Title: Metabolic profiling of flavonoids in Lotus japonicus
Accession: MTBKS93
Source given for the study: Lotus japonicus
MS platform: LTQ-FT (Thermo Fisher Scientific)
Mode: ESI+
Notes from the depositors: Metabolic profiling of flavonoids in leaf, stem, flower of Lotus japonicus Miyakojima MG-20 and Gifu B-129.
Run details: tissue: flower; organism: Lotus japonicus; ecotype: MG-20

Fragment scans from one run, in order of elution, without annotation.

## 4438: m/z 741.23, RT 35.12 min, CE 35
> 20 %:
287.12 432.95
5–20 %:
578.97 595.06

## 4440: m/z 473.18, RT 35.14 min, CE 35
> 20 %:
281.12 293.15 311.00 455.00
5–20 %:
175.13 249.27
≤ 5 %:
187.15 217.01 261.28 282.21 294.13 425.08 443.14 456.11

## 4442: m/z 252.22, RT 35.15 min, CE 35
> 20 %:
207.05
5–20 %:
175.08 208.17 211.02
≤ 5 %:
117.15 173.01 174.17 195.19 210.30 212.11 233.25 235.13

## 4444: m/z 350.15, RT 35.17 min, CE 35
> 20 %:
231.06 331.98
5–20 %:
102.09 105.11 127.10 145.02 248.92 258.06 333.07
≤ 5 %:
108.95 187.03 213.00 232.08 303.26 313.73

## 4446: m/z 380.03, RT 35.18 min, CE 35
> 20 %:
310.94 311.93
5–20 %:
309.93 312.93

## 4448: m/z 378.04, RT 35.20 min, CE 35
> 20 %:
309.18 309.91
5–20 %:
307.94 310.92

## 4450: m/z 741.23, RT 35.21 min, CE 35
> 20 %:
287.10 432.96
5–20 %:
578.91 595.03
≤ 5 %:
329.08 415.25

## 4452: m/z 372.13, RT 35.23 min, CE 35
> 20 %:
287.07
5–20 %:
226.99 243.05 288.09 289.12 327.16 328.20
≤ 5 %:
126.92 182.92 197.98 245.17 271.08

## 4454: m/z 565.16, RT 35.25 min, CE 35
> 20 %:
432.96
5–20 %:
287.13 418.96 434.03
≤ 5 %:
417.18 435.27

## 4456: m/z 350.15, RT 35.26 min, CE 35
> 20 %:
230.99 331.99
5–20 %:
102.05 105.05 127.01 144.99 249.04 258.07 333.10
≤ 5 %:
213.02 288.14 303.22 314.02

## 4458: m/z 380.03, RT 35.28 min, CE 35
> 20 %:
309.99 311.10 311.97
5–20 %:
312.98

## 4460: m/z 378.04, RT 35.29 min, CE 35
> 20 %:
309.24 309.98
5–20 %:
308.01 310.93

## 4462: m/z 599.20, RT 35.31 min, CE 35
> 20 %:
461.07 563.06 581.03
5–20 %:
479.04 527.14 545.04
≤ 5 %:
485.12 515.08 564.15 581.97

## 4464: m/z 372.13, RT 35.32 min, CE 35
> 20 %:
287.03 327.17
5–20 %:
227.09 243.06 287.98 289.07 328.23
≤ 5 %:
127.04 183.08 245.15 270.95

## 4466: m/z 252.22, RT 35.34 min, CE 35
> 20 %:
207.08
5–20 %:
175.12 208.15 211.11
≤ 5 %:
117.04 173.03 174.16 195.19 233.16

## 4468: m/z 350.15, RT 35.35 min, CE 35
> 20 %:
230.96 332.00
5–20 %:
102.10 105.00 126.98 145.04 248.95 258.13 303.13 313.90 333.12
≤ 5 %:
109.03 187.05 213.11 231.96 288.13 328.86

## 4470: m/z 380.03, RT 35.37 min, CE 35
> 20 %:
311.02 311.98
5–20 %:
309.98 312.94

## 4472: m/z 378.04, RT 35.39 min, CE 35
> 20 %:
309.25 309.98
5–20 %:
308.10 311.05

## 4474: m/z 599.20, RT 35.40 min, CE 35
> 20 %:
461.07 563.02 580.96
5–20 %:
478.92 527.03 545.02 564.15
≤ 5 %:
485.06 515.00 581.93

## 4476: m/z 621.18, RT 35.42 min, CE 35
> 20 %:
585.17 603.22 604.26
5–20 %:
501.18 531.18 586.20
≤ 5 %:
483.11 502.21 513.14 567.18

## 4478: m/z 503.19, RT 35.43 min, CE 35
> 20 %:
311.16 323.14 341.08
5–20 %:
161.12 291.18
≤ 5 %:
175.14 187.12 217.15 279.16 340.44 484.92

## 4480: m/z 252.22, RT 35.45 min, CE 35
> 20 %:
207.07
5–20 %:
174.05 175.07 208.16 211.07 233.03
≤ 5 %:
173.08 195.15 219.10 230.93 234.08 235.14 236.08

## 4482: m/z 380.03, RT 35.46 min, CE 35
> 20 %:
310.96 311.98
5–20 %:
309.95 312.96
≤ 5 %:
335.12

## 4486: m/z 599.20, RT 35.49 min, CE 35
> 20 %:
461.06 563.10 580.99
5–20 %:
479.00 527.05 545.02 564.05 581.99
≤ 5 %:
485.08 514.98

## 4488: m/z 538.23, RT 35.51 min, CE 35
> 20 %:
311.05 340.98 358.89 502.93
5–20 %:
323.21 502.24 504.03
≤ 5 %:
312.16 324.30 329.13 342.11 359.88

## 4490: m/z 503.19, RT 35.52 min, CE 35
> 20 %:
311.06 323.15 340.94
5–20 %:
161.02 291.12
≤ 5 %:
175.11 187.15 217.02 324.28 485.02

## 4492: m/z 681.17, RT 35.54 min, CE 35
> 20 %:
287.16 432.98
5–20 %:
288.17 433.95 534.98
≤ 5 %:
517.10 536.05

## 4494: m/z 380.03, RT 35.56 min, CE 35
> 20 %:
310.97 311.97 335.10
5–20 %:
309.96 313.03
≤ 5 %:
336.27 359.98

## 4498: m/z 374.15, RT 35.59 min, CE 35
> 20 %:
320.77 338.82
5–20 %:
127.03 171.11 189.07 194.87 217.07 230.89 234.97 248.05 248.94 266.01 303.02 321.92 327.27 339.92
≤ 5 %:
128.05 157.12 175.03 199.15 213.07 271.16 328.32 329.18

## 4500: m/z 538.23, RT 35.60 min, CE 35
> 20 %:
311.08 341.00 358.87 502.91
5–20 %:
323.13 502.30 504.00
≤ 5 %:
312.20 324.18 329.06 342.13 394.95 465.08

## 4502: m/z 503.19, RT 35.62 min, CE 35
> 20 %:
311.11 323.18 340.94
5–20 %:
161.16 291.17 485.01
≤ 5 %:
175.14 187.11 217.15 279.25 324.12

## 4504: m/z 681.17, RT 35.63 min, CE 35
> 20 %:
287.11 432.98
5–20 %:
288.12 433.96 534.95
≤ 5 %:
329.12 517.01 536.04 562.53

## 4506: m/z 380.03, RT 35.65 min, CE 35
> 20 %:
310.94 311.92 335.16
5–20 %:
309.95 313.00 336.29
≤ 5 %:
293.21

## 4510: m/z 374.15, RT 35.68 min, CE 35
> 20 %:
126.97 320.94 338.84
5–20 %:
171.16 194.87 199.04 217.01 230.85 234.83 248.24 249.00 265.97 303.03 320.27 321.93 327.17 339.97
≤ 5 %:
163.26 175.12 189.12 212.85 247.04 304.07 328.18

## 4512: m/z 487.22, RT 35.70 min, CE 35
> 20 %:
259.14 325.17
5–20 %:
203.11 251.19 326.17 469.30
≤ 5 %:
260.13 307.25 310.01 327.28 444.89 470.24

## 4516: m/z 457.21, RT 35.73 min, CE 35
> 20 %:
191.06 209.11 438.90
5–20 %:
173.20 277.16 281.22 328.01 371.26 385.32 413.10 421.02
≤ 5 %:
134.96 149.14 210.16 229.10 251.19 275.25 296.35 317.24 353.07 357.06 369.60 395.28 399.30 403.27 414.93 415.81 440.21

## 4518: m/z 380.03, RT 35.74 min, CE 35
> 20 %:
311.01 312.00
5–20 %:
310.00 312.95 335.09
≤ 5 %:
336.18

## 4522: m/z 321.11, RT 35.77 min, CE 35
> 20 %:
275.12 285.07 303.05
5–20 %:
188.20 205.08 276.20 286.21 304.11
≤ 5 %:
130.11 204.08 257.07

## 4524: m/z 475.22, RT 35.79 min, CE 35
> 20 %:
209.24 226.97 438.96 456.39 457.00
5–20 %:
173.10 175.17 191.18 327.26 412.96 421.16
≤ 5 %:
163.14 171.12 231.09 385.12 402.62 403.23 458.11

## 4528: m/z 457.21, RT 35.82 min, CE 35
> 20 %:
191.12 209.16 438.97
5–20 %:
173.10 421.09 438.30
≤ 5 %:
231.04 281.28 317.18 335.01 353.16 371.20 372.24 385.26 395.02 413.16 416.00 440.03

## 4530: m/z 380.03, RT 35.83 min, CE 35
> 20 %:
310.93 311.92
5–20 %:
309.98 312.89

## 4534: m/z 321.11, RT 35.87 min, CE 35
> 20 %:
275.14 285.11 303.04
5–20 %:
188.16 205.16 276.26 286.12 304.12
≤ 5 %:
130.15 257.00

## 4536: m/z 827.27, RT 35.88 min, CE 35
> 20 %:
287.12 432.96
≤ 5 %:
594.83

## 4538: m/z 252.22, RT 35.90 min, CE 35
> 20 %:
206.15 207.09 233.88
5–20 %:
174.46 208.17 211.09 235.07
≤ 5 %:
115.06 171.16 175.25 195.15 196.96

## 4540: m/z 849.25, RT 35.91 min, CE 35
> 20 %:
703.11 704.16
5–20 %:
417.19
≤ 5 %:
418.26 705.22

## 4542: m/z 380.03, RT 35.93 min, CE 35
> 20 %:
309.98 311.03 311.97
5–20 %:
313.08

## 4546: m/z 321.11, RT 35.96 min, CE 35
> 20 %:
275.08 285.09 303.09
5–20 %:
188.18 205.11 276.12 286.15 304.09
≤ 5 %:
130.05 257.01 279.16

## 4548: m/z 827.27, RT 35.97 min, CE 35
> 20 %:
287.17 433.01
≤ 5 %:
594.91 680.99

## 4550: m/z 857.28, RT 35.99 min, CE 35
> 20 %:
303.10 448.93
≤ 5 %:
610.94

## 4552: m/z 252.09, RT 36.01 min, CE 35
> 20 %:
206.08 207.11 233.94
5–20 %:
234.93

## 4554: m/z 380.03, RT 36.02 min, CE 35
> 20 %:
310.94 311.93
5–20 %:
309.95 312.98
